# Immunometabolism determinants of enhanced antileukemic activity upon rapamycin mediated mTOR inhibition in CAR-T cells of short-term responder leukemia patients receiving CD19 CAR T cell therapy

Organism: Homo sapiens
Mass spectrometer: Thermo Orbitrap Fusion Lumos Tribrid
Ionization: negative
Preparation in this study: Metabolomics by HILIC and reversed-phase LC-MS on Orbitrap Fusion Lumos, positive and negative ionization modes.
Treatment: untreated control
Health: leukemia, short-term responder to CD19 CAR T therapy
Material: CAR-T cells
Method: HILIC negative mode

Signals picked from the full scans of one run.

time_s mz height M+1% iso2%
801 121.030 2.0e5 - -
801 134.018 1.1e5 - -
802 129.056 1.7e5 - -
802 113.021 1.5e5 - -
803 115.004 2.5e5 - -
803 156.998 9.3e4 - -
804 368.825 5.9e4 - -
806 96.976 1.3e5 - -
806 96.973 6.9e4 - -
806 103.004 1.2e5 - -
806 165.019 6.7e4 - -
807 114.028 1.5e5 - -
808 175.061 4.4e4 - -
809 72.993 1.6e5 - -
809 171.066 2.1e5 - -
809 336.950 4.4e4 - -
810 121.030 2.2e5 - -
810 260.963 1.2e5 - -
810 127.076 5.0e4 - -
811 178.960 8.0e4 - -
811 254.949 5.5e4 - -
811 145.014 4.4e4 - -
811 238.981 1.6e5 - -
811 121.044 1.1e5 - -
811 283.029 1.0e5 - -
811 298.919 5.0e4 - -
812 236.992 1.2e5 - -
812 359.015 5.5e4 25 -
812 121.030 2.2e5 - -
812 203.023 2.2e5 8 -
812 154.947 1.2e5 - -
812 102.010 4.7e4 - -
813 202.027 3.4e5 10 5
813 184.010 8.6e4 - -
813 93.009 5.7e4 - -
814 129.056 1.7e5 - -
814 196.994 8.5e4 - -
815 161.046 9.6e4 - -
816 101.024 2.2e5 - -
817 117.019 4.0e5 6 -
817 132.868 2.5e5 - -
817 115.040 2.6e5 - -
820 115.040 2.5e5 - -
820 94.981 1.7e5 - -
821 173.958 7.2e4 - -
821 121.030 2.3e5 - -
822 129.056 1.8e5 10 -
823 94.981 1.6e5 - -
823 131.035 1.1e5 - -
823 96.976 1.1e5 - -
823 96.973 5.1e4 - -
824 75.009 3.9e5 - -
824 121.030 2.3e5 - -
825 117.019 3.8e5 - -
826 132.868 2.4e5 - -
827 234.976 3.7e5 - -
827 234.872 6.1e4 - -
828 287.994 4.1e5 - -
829 121.030 2.2e5 - -
829 273.979 4.7e4 - -
829 96.976 1.2e5 - -
830 210.910 3.3e5 - -
830 131.035 1.1e5 - -
832 240.871 1.1e5 - -
832 237.871 6.8e4 - -
832 121.030 2.3e5 - -
832 292.914 2.0e5 - -
832 308.887 6.8e4 - -
832 239.871 4.4e4 - -
832 352.851 4.4e4 - -
834 132.868 2.3e5 - -
834 230.980 1.7e5 - -
834 121.030 2.2e5 - -
836 101.024 2.1e5 - -
836 129.056 2.0e5 - -
837 72.993 1.3e5 - -
838 121.030 2.2e5 - -
838 87.009 1.9e5 - -
839 101.024 2.0e5 - -
839 238.870 7.3e4 - -
839 94.981 1.5e5 - -
841 96.976 1.1e5 - -
842 121.030 2.4e5 - -
842 254.959 2.4e5 - -
843 94.981 1.5e5 - -
844 101.024 2.2e5 - -
844 220.996 6.2e4 - -
845 127.001 9.4e4 - -
847 368.900 7.7e4 - -
849 233.978 1.7e5 - -
849 236.971 1.5e5 - -
850 268.942 4.6e5 - -
851 208.921 7.1e4 - -
852 94.981 1.6e5 - -
854 101.024 2.3e5 - -
857 87.009 2.0e5 - -
860 244.965 6.9e4 - -
862 240.970 1.7e5 7 -
862 127.001 1.0e5 - -
864 218.006 1.9e5 - -
